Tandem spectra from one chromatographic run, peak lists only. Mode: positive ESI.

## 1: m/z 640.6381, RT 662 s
mass=638.6151, height=100
mass=604.4636, height=51
mass=602.5770, height=50
mass=590.3231, height=56
mass=578.5731, height=50
mass=443.2935, height=61
mass=385.3772, height=87
mass=382.3718, height=49
mass=331.2021, height=44
mass=312.2865, height=50
mass=310.1420, height=58
mass=244.2893, height=44
mass=162.1275, height=51
mass=108.0755, height=54

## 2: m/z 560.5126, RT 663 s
mass=558.2770, height=80
mass=557.5043, height=89
mass=557.4312, height=75
mass=553.5300, height=74
mass=513.4794, height=100
mass=500.3773, height=80
mass=491.5646, height=93
mass=331.8288, height=100
mass=309.1233, height=80
mass=270.2442, height=72
mass=255.0876, height=80
mass=236.2039, height=72
mass=235.1776, height=74
mass=143.0602, height=90

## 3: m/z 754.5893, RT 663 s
mass=613.5534, height=68
mass=503.1045, height=71
mass=429.0862, height=62
mass=415.0358, height=50
mass=361.2737, height=54
mass=359.0251, height=50
mass=355.0676, height=48
mass=339.2872, height=29
mass=337.2714, height=31
mass=299.0574, height=100
mass=239.0913, height=51
mass=221.0813, height=29
mass=149.0388, height=33
mass=147.0600, height=29

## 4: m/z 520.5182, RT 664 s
mass=282.2719, height=22
mass=265.2704, height=30
mass=264.2657, height=100
mass=263.1952, height=7
mass=256.2604, height=8
mass=253.2663, height=7
mass=252.2610, height=20
mass=237.7966, height=9
mass=195.1126, height=8
mass=167.9913, height=8
mass=151.1409, height=7
mass=123.1166, height=7
mass=107.0829, height=7
mass=64.9900, height=10

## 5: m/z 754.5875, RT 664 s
mass=712.3886, height=59
mass=711.3785, height=63
mass=710.3857, height=69
mass=613.5499, height=53
mass=503.1064, height=53
mass=430.0889, height=43
mass=429.0814, height=80
mass=359.0230, height=64
mass=355.0672, height=35
mass=339.2839, height=46
mass=299.0588, height=100
mass=281.0465, height=69
mass=239.0883, height=34
mass=164.0044, height=50

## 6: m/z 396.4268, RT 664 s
mass=394.2112, height=97
mass=357.2165, height=35
mass=353.1745, height=36
mass=340.3541, height=100
mass=253.2131, height=44
mass=246.9115, height=37
mass=228.1824, height=45
mass=198.9975, height=45
mass=195.9946, height=43
mass=184.0790, height=52
mass=175.9881, height=36
mass=148.0674, height=41
mass=130.1521, height=46
mass=102.0880, height=36

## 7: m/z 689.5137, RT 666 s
mass=687.4442, height=8
mass=632.4518, height=7
mass=604.9146, height=7
mass=409.2581, height=7
mass=335.2083, height=7
mass=297.2077, height=8
mass=297.1269, height=12
mass=240.0589, height=8
mass=222.0395, height=7
mass=194.0471, height=8
mass=191.1205, height=7
mass=184.0682, height=100
mass=175.9065, height=7
mass=160.1378, height=7

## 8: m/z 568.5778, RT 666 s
mass=520.8186, height=26
mass=516.3062, height=32
mass=449.2201, height=29
mass=340.3053, height=28
mass=312.3264, height=43
mass=311.2991, height=99
mass=284.2852, height=100
mass=283.2607, height=48
mass=264.2716, height=31
mass=199.0531, height=37
mass=195.1657, height=26
mass=185.8787, height=27
mass=181.0478, height=72
mass=109.0583, height=27

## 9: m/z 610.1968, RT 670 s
mass=419.9857, height=8
mass=415.0371, height=11
mass=400.9819, height=9
mass=357.0645, height=16
mass=356.0682, height=31
mass=355.0671, height=100
mass=299.0599, height=31
mass=285.0070, height=20
mass=281.0443, height=10
mass=240.0915, height=7
mass=239.0911, height=17
mass=221.0789, height=16
mass=149.0395, height=15
mass=147.0599, height=8

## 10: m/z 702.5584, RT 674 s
mass=563.5408, height=20
mass=462.2974, height=16
mass=365.2589, height=21
mass=364.2588, height=49
mass=351.1579, height=19
mass=350.1530, height=21
mass=340.2869, height=23
mass=339.2838, height=100
mass=308.2932, height=19
mass=304.1470, height=20
mass=286.1398, height=20
mass=279.2629, height=27
mass=190.1174, height=17
mass=184.0687, height=17

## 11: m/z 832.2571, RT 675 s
mass=503.1075, height=16
mass=429.0857, height=19
mass=416.0451, height=16
mass=415.0338, height=17
mass=356.0700, height=18
mass=355.0656, height=100
mass=300.0675, height=13
mass=299.0587, height=33
mass=281.0501, height=16
mass=241.0880, height=14
mass=239.0891, height=17
mass=222.0805, height=17
mass=221.0770, height=23
mass=184.0663, height=14

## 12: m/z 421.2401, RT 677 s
mass=419.2753, height=70
mass=405.2331, height=61
mass=404.9528, height=46
mass=403.2171, height=41
mass=401.2300, height=47
mass=390.2238, height=49
mass=321.1454, height=100
mass=305.1103, height=62
mass=265.2472, height=43
mass=256.2624, height=57
mass=170.9882, height=65
mass=156.0203, height=58
mass=153.0450, height=59
mass=98.9779, height=57

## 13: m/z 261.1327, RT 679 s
mass=261.1307, height=100
mass=248.1259, height=34
mass=247.1492, height=29
mass=245.0892, height=31
mass=243.1215, height=33
mass=235.1197, height=39
mass=220.1017, height=33
mass=216.1320, height=31
mass=209.0799, height=26
mass=187.1174, height=45
mass=183.0843, height=33
mass=173.0915, height=30
mass=146.9510, height=26
mass=106.0580, height=29

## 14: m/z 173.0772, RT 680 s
mass=170.0826, height=16
mass=160.0943, height=93
mass=159.0861, height=100
mass=158.0866, height=22
mass=157.0817, height=29
mass=156.0728, height=45
mass=155.0536, height=22
mass=145.0712, height=52
mass=144.0759, height=18
mass=135.0959, height=14
mass=134.0907, height=30
mass=129.0668, height=15
mass=118.1391, height=15
mass=66.0579, height=15

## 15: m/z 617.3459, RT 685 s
mass=451.2879, height=11
mass=420.9738, height=10
mass=314.1694, height=10
mass=313.1705, height=23
mass=312.1685, height=100
mass=312.0685, height=11
mass=311.1694, height=10
mass=309.3191, height=9
mass=265.1563, height=10
mass=247.1741, height=11
mass=241.0844, height=9
mass=172.1008, height=13
mass=166.0884, height=10
mass=122.0636, height=10

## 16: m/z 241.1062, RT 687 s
mass=239.1484, height=51
mass=225.1314, height=100
mass=224.1263, height=46
mass=223.1182, height=46
mass=213.1675, height=43
mass=211.1152, height=49
mass=197.1051, height=55
mass=196.1067, height=50
mass=196.0307, height=45
mass=191.1725, height=49
mass=184.1005, height=53
mass=170.0943, height=51
mass=115.0453, height=48
mass=107.9618, height=43

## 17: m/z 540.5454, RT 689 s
mass=538.3849, height=30
mass=523.5262, height=36
mass=522.5240, height=34
mass=311.2975, height=55
mass=299.1620, height=26
mass=295.1494, height=22
mass=285.3036, height=29
mass=284.2884, height=46
mass=274.2787, height=22
mass=265.2688, height=44
mass=264.2608, height=26
mass=257.2561, height=24
mass=256.2586, height=100
mass=115.9562, height=24

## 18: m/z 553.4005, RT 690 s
mass=551.6286, height=29
mass=550.6295, height=21
mass=417.0195, height=10
mass=355.2033, height=10
mass=355.0833, height=17
mass=353.1926, height=10
mass=314.1787, height=18
mass=313.1756, height=100
mass=175.8822, height=11
mass=158.9111, height=10
mass=144.0708, height=11
mass=98.0910, height=10
mass=95.0740, height=11
mass=71.9926, height=10

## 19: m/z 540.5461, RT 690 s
mass=537.3821, height=37
mass=523.5266, height=55
mass=522.5139, height=44
mass=420.1863, height=34
mass=377.2107, height=35
mass=311.2899, height=48
mass=284.2889, height=100
mass=264.2917, height=38
mass=264.2667, height=59
mass=257.2685, height=36
mass=256.2898, height=34
mass=256.2625, height=61
mass=177.1034, height=34
mass=133.0859, height=35

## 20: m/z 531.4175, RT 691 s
mass=485.2599, height=41
mass=388.0693, height=31
mass=345.2039, height=34
mass=273.1895, height=33
mass=241.2144, height=30
mass=227.1918, height=34
mass=204.9836, height=30
mass=177.0164, height=33
mass=173.0733, height=30
mass=143.0460, height=47
mass=143.0113, height=33
mass=115.0153, height=41
mass=105.0053, height=33
mass=104.9919, height=100

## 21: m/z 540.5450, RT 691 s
mass=538.7963, height=29
mass=538.3941, height=68
mass=537.4366, height=39
mass=537.3898, height=40
mass=525.5327, height=40
mass=522.5225, height=38
mass=299.1586, height=29
mass=285.2971, height=31
mass=284.2921, height=100
mass=282.2941, height=31
mass=256.2578, height=33
mass=252.2771, height=29
mass=177.1145, height=28
mass=158.9491, height=38

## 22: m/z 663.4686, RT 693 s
mass=660.5350, height=27
mass=608.3997, height=53
mass=607.3903, height=59
mass=552.3322, height=83
mass=551.3295, height=89
mass=525.3730, height=26
mass=495.2636, height=100
mass=460.3014, height=28
mass=311.3136, height=24
mass=311.2886, height=33
mass=294.1490, height=24
mass=255.2339, height=23
mass=229.1603, height=25
mass=141.1226, height=25

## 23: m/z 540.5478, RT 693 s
mass=538.4268, height=27
mass=538.3887, height=28
mass=537.3916, height=100
mass=522.5267, height=68
mass=504.5134, height=40
mass=403.2531, height=26
mass=371.1463, height=36
mass=303.2955, height=28
mass=284.2906, height=49
mass=266.2819, height=31
mass=265.2699, height=31
mass=264.2675, height=46
mass=256.2611, height=36
mass=254.2686, height=33

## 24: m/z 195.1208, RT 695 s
mass=193.0859, height=25
mass=182.1485, height=26
mass=182.0773, height=25
mass=177.1379, height=20
mass=150.1246, height=100
mass=141.0515, height=23
mass=140.0397, height=29
mass=139.0478, height=24
mass=135.0973, height=29
mass=134.0886, height=26
mass=118.0502, height=29
mass=115.0431, height=20
mass=110.0890, height=21
mass=109.0332, height=29

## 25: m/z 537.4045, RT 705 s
mass=523.5288, height=24
mass=522.5216, height=100
mass=379.0496, height=18
mass=299.0628, height=21
mass=284.2858, height=52
mass=281.1956, height=18
mass=266.2794, height=18
mass=264.2603, height=46
mass=256.2587, height=57
mass=226.2484, height=22
mass=187.1667, height=20
mass=171.0977, height=19
mass=158.0900, height=22
mass=109.0937, height=34

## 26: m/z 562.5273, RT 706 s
mass=560.5308, height=93
mass=560.3248, height=63
mass=559.5010, height=61
mass=546.5186, height=71
mass=503.1770, height=92
mass=478.4693, height=70
mass=455.8862, height=93
mass=419.8044, height=88
mass=385.1709, height=90
mass=255.2236, height=75
mass=228.0205, height=95
mass=175.0895, height=76
mass=156.1324, height=78
mass=144.0688, height=100

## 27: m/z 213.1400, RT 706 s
mass=210.1259, height=36
mass=199.1325, height=28
mass=198.1088, height=50
mass=196.0952, height=35
mass=195.0879, height=60
mass=186.1232, height=32
mass=186.0862, height=51
mass=184.1005, height=28
mass=183.0867, height=100
mass=172.0829, height=39
mass=158.0925, height=30
mass=157.0839, height=44
mass=156.0594, height=35
mass=86.9985, height=26

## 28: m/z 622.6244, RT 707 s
mass=620.4920, height=71
mass=619.5380, height=43
mass=619.4860, height=92
mass=469.3009, height=48
mass=338.3352, height=78
mass=311.2898, height=100
mass=311.2087, height=45
mass=282.9734, height=49
mass=191.1261, height=48
mass=160.1027, height=42
mass=151.0776, height=51
mass=133.0978, height=55
mass=133.0795, height=43
mass=104.9098, height=50

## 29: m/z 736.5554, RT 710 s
mass=695.4899, height=45
mass=681.0981, height=54
mass=664.4399, height=44
mass=663.4586, height=59
mass=607.3853, height=70
mass=523.4037, height=46
mass=356.3027, height=43
mass=346.2314, height=49
mass=293.1732, height=43
mass=255.1539, height=43
mass=215.1470, height=46
mass=195.1151, height=43
mass=185.1275, height=43
mass=184.0689, height=100

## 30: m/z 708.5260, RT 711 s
mass=705.5219, height=89
mass=704.5672, height=40
mass=687.4381, height=59
mass=686.4467, height=79
mass=669.2458, height=53
mass=667.2213, height=43
mass=664.4634, height=80
mass=663.4466, height=92
mass=609.3942, height=39
mass=607.3793, height=100
mass=552.3278, height=49
mass=371.2407, height=36
mass=229.1413, height=44
mass=226.1665, height=38

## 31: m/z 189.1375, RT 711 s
mass=187.1187, height=30
mass=186.1220, height=31
mass=174.8360, height=31
mass=174.1077, height=100
mass=173.0973, height=45
mass=172.0934, height=53
mass=171.0839, height=30
mass=160.1061, height=34
mass=159.0875, height=31
mass=157.0716, height=35
mass=147.0831, height=35
mass=146.0918, height=29
mass=134.0924, height=29
mass=129.0563, height=31

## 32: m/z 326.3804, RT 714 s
mass=326.3755, height=100
mass=324.3356, height=32
mass=312.1562, height=24
mass=311.8470, height=29
mass=298.1407, height=22
mass=269.0287, height=27
mass=262.1099, height=19
mass=224.1162, height=26
mass=220.8696, height=17
mass=186.2155, height=46
mass=184.2003, height=24
mass=158.9614, height=35
mass=148.8939, height=15
mass=109.0955, height=22

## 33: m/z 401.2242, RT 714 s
mass=399.2404, height=58
mass=384.1086, height=30
mass=373.1146, height=31
mass=354.1769, height=36
mass=353.6678, height=36
mass=353.1738, height=30
mass=352.6773, height=100
mass=351.6503, height=34
mass=339.0285, height=35
mass=311.2886, height=29
mass=299.1641, height=28
mass=201.0683, height=30
mass=177.1115, height=36
mass=98.9778, height=29

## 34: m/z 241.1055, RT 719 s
mass=229.8476, height=27
mass=227.1561, height=25
mass=226.1452, height=27
mass=225.1307, height=24
mass=224.1268, height=100
mass=212.1233, height=27
mass=211.1169, height=41
mass=200.1117, height=25
mass=197.1054, height=33
mass=186.0441, height=26
mass=184.0981, height=52
mass=172.1141, height=30
mass=168.0559, height=23
mass=157.0784, height=22

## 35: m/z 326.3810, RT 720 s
mass=326.3771, height=100
mass=312.1181, height=28
mass=310.2895, height=36
mass=309.1236, height=29
mass=305.0619, height=26
mass=283.1271, height=31
mass=241.1033, height=27
mass=241.0353, height=30
mass=237.1009, height=27
mass=233.8920, height=38
mass=231.7821, height=37
mass=200.1388, height=27
mass=194.0693, height=35
mass=107.0645, height=26

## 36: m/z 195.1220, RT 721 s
mass=182.0893, height=33
mass=181.0629, height=34
mass=179.0499, height=37
mass=178.0689, height=36
mass=167.0695, height=64
mass=165.1003, height=39
mass=153.0598, height=34
mass=150.1228, height=100
mass=136.1065, height=75
mass=124.1055, height=39
mass=123.0923, height=36
mass=118.0439, height=38
mass=108.0632, height=35
mass=93.0461, height=33

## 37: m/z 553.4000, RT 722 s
mass=551.6325, height=19
mass=550.6245, height=29
mass=550.3882, height=13
mass=534.5733, height=13
mass=421.5006, height=12
mass=314.1764, height=23
mass=313.1776, height=100
mass=312.1701, height=14
mass=282.2701, height=13
mass=265.0621, height=12
mass=255.1762, height=13
mass=226.9436, height=16
mass=144.0732, height=12
mass=126.0679, height=14

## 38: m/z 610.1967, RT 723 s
mass=357.0647, height=28
mass=356.0657, height=36
mass=355.0658, height=100
mass=321.1874, height=33
mass=313.1727, height=29
mass=311.2849, height=31
mass=282.0428, height=38
mass=239.0906, height=58
mass=222.0834, height=31
mass=202.0936, height=30
mass=182.9763, height=30
mass=167.0511, height=26
mass=149.0418, height=33
mass=118.1280, height=28

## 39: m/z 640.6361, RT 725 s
mass=463.2383, height=78
mass=446.2853, height=82
mass=424.3899, height=88
mass=363.3190, height=71
mass=342.3007, height=67
mass=327.2025, height=76
mass=312.3184, height=84
mass=295.2384, height=100
mass=283.2574, height=67
mass=274.1668, height=66
mass=205.1117, height=67
mass=177.1081, height=67
mass=166.0834, height=84
mass=133.0792, height=95

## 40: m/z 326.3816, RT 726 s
mass=324.2044, height=77
mass=311.1239, height=66
mass=310.1561, height=48
mass=288.1099, height=49
mass=282.3073, height=60
mass=267.1721, height=52
mass=261.1255, height=73
mass=253.1024, height=56
mass=241.1062, height=52
mass=194.1356, height=100
mass=174.0745, height=48
mass=161.0883, height=74
mass=158.9590, height=55
mass=107.9609, height=66

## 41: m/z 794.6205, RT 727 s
mass=753.4893, height=13
mass=655.5818, height=13
mass=643.4076, height=12
mass=519.3315, height=12
mass=460.9561, height=12
mass=367.1642, height=13
mass=350.2094, height=12
mass=343.1969, height=13
mass=280.2128, height=12
mass=207.1089, height=12
mass=185.0744, height=32
mass=184.0699, height=100
mass=146.9770, height=12
mass=130.1512, height=12

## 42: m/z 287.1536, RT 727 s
mass=285.1366, height=85
mass=272.1159, height=62
mass=269.0984, height=60
mass=257.1007, height=75
mass=235.8837, height=74
mass=230.8900, height=62
mass=210.8854, height=100
mass=195.0105, height=91
mass=154.9862, height=72
mass=149.0719, height=72
mass=146.0604, height=91
mass=144.0762, height=81
mass=48.0477, height=47

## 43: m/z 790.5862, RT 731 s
mass=790.5769, height=17
mass=735.4891, height=10
mass=732.5055, height=18
mass=731.4816, height=12
mass=604.5325, height=10
mass=603.5302, height=10
mass=576.0543, height=10
mass=513.3625, height=10
mass=496.3316, height=11
mass=379.3165, height=10
mass=313.1839, height=10
mass=189.1643, height=11
mass=184.0677, height=100
mass=123.0968, height=16

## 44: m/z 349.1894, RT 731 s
mass=347.1658, height=62
mass=293.1944, height=73
mass=289.1342, height=52
mass=282.2606, height=50
mass=256.1884, height=100
mass=250.1768, height=39
mass=249.1771, height=35
mass=195.1155, height=85
mass=189.9093, height=44
mass=162.9853, height=23
mass=134.0888, height=80

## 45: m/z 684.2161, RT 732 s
mass=431.0863, height=23
mass=430.0871, height=52
mass=429.0855, height=100
mass=360.0264, height=39
mass=359.0248, height=66
mass=356.0719, height=43
mass=355.0681, height=62
mass=343.0182, height=21
mass=341.0140, height=40
mass=300.0573, height=28
mass=299.0588, height=21
mass=239.0898, height=34
mass=167.0522, height=26
mass=149.0397, height=27

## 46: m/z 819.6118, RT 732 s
mass=817.5766, height=99
mass=757.5141, height=89
mass=677.5541, height=80
mass=492.3184, height=79
mass=439.3556, height=96
mass=433.1971, height=84
mass=349.2588, height=77
mass=260.1100, height=100
mass=249.1608, height=81
mass=233.1595, height=81
mass=184.0704, height=91
mass=171.1127, height=77
mass=161.1027, height=96
mass=145.1210, height=93

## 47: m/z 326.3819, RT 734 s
mass=324.2610, height=68
mass=324.2037, height=77
mass=324.1635, height=89
mass=321.6617, height=50
mass=302.8896, height=50
mass=238.1092, height=71
mass=234.0313, height=100
mass=227.1283, height=68
mass=226.2147, height=91
mass=223.0093, height=84
mass=215.1382, height=70
mass=204.1322, height=71
mass=186.2146, height=96
mass=121.0893, height=64

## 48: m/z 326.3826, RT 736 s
mass=324.1938, height=100
mass=324.1317, height=62
mass=314.1518, height=73
mass=293.2785, height=73
mass=269.2958, height=80
mass=268.2976, height=83
mass=245.8739, height=85
mass=243.8752, height=37
mass=233.1523, height=60
mass=197.0706, height=75
mass=186.2117, height=75
mass=129.9938, height=52
mass=123.9322, height=70
mass=97.0904, height=45

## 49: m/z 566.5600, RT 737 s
mass=563.9775, height=9
mass=547.5435, height=9
mass=484.2329, height=9
mass=283.2498, height=9
mass=265.2686, height=16
mass=264.2638, height=100
mass=261.1663, height=10
mass=256.2829, height=9
mass=237.2346, height=15
mass=236.2336, height=9
mass=219.1514, height=9
mass=201.1214, height=10
mass=165.0919, height=10
mass=155.1709, height=10

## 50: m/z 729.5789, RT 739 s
mass=727.4788, height=23
mass=683.5118, height=15
mass=588.5385, height=13
mass=587.5342, height=13
mass=392.2862, height=32
mass=340.2880, height=11
mass=339.2842, height=18
mass=338.2734, height=42
mass=337.2702, height=100
mass=307.2931, height=18
mass=267.2894, height=10
mass=184.0679, height=19
mass=149.1298, height=14
mass=132.0782, height=8

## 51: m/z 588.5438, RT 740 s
mass=586.5786, height=69
mass=584.5854, height=76
mass=568.3638, height=100
mass=545.3973, height=95
mass=508.0259, height=79
mass=447.4885, height=81
mass=423.1166, height=73
mass=283.2543, height=76
mass=278.1013, height=91
mass=263.9787, height=67
mass=237.1560, height=84
mass=161.0556, height=72
mass=158.9592, height=69
mass=155.1270, height=67

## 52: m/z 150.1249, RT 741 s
mass=148.1065, height=34
mass=146.0892, height=29
mass=136.1033, height=32
mass=135.0959, height=72
mass=134.0893, height=100
mass=132.0784, height=26
mass=131.0583, height=23
mass=123.9595, height=24
mass=121.0836, height=24
mass=121.0694, height=47
mass=120.0758, height=44
mass=117.0604, height=26
mass=106.9391, height=24
mass=106.0604, height=35

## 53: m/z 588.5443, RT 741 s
mass=491.9454, height=73
mass=483.2820, height=71
mass=430.3424, height=68
mass=417.2406, height=73
mass=386.1793, height=68
mass=381.2843, height=68
mass=317.9132, height=73
mass=313.2937, height=73
mass=248.0890, height=71
mass=248.0420, height=73
mass=235.1874, height=100
mass=221.1276, height=73
mass=179.1088, height=86
mass=129.9877, height=95

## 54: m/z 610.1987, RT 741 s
mass=607.4037, height=35
mass=357.0634, height=45
mass=356.0565, height=44
mass=355.0686, height=100
mass=311.2840, height=60
mass=299.0575, height=43
mass=239.0906, height=39
mass=238.1440, height=35
mass=223.0668, height=42
mass=180.1034, height=37
mass=178.0984, height=39
mass=145.0713, height=38
mass=133.0795, height=37
mass=132.1356, height=40

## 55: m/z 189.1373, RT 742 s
mass=189.1342, height=42
mass=187.1351, height=34
mass=187.1169, height=31
mass=175.1113, height=51
mass=174.1079, height=79
mass=173.1024, height=67
mass=172.1026, height=47
mass=171.0870, height=87
mass=160.0947, height=33
mass=159.0842, height=100
mass=158.0905, height=30
mass=156.0724, height=31
mass=130.0567, height=30
mass=46.0319, height=30

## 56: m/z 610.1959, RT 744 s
mass=415.0352, height=73
mass=377.2876, height=51
mass=356.0662, height=53
mass=355.0602, height=100
mass=321.0017, height=43
mass=311.3023, height=54
mass=300.0605, height=46
mass=285.0039, height=63
mass=236.9745, height=43
mass=221.0733, height=56
mass=218.9750, height=46
mass=203.0675, height=48
mass=163.0508, height=44
mass=149.0370, height=57

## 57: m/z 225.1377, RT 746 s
mass=225.1346, height=100
mass=212.1635, height=34
mass=211.1301, height=40
mass=210.1066, height=93
mass=209.1034, height=89
mass=208.1113, height=75
mass=197.1009, height=50
mass=195.0892, height=37
mass=183.0843, height=33
mass=182.0679, height=36
mass=172.1033, height=33
mass=144.0804, height=38
mass=108.0734, height=42
mass=98.9521, height=36

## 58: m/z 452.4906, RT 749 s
mass=450.4236, height=85
mass=450.2083, height=87
mass=385.1755, height=80
mass=330.0528, height=75
mass=285.2979, height=62
mass=284.2752, height=100
mass=268.8080, height=73
mass=257.1103, height=80
mass=256.2663, height=95
mass=215.2532, height=62
mass=175.0082, height=73
mass=172.1145, height=67
mass=146.9732, height=65
mass=135.1164, height=73

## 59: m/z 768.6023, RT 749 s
mass=626.5231, height=12
mass=622.3123, height=12
mass=483.3742, height=12
mass=405.2945, height=11
mass=404.9941, height=11
mass=385.3746, height=12
mass=301.1727, height=12
mass=184.0692, height=100
mass=171.1136, height=13
mass=164.0023, height=20
mass=159.0574, height=13
mass=156.8768, height=12
mass=134.0984, height=12
mass=122.0948, height=12

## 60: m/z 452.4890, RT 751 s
mass=437.1208, height=84
mass=436.2270, height=85
mass=387.1650, height=88
mass=380.1972, height=92
mass=353.0818, height=84
mass=284.2951, height=100
mass=281.1357, height=77
mass=256.2589, height=85
mass=244.2339, height=95
mass=209.1638, height=88
mass=203.0628, height=98
mass=195.1214, height=85
mass=149.0158, height=95
mass=103.0696, height=93

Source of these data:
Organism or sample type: Homo sapiens
Instrument: maXis
Preparation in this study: Sputum extracted sequentially with ethyl acetate then methanol, dried, redissolved in methanol; Bruker maXis qTOF, water/acetonitrile gradient with 0.1% formic acid, positive mode data-dependent MS/MS.
Extract: ethyl acetate then methanol
Clinical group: cystic fibrosis
Material: sputum
Project: Old Sputum Longitudinal
Tags: CF sputum
Accession: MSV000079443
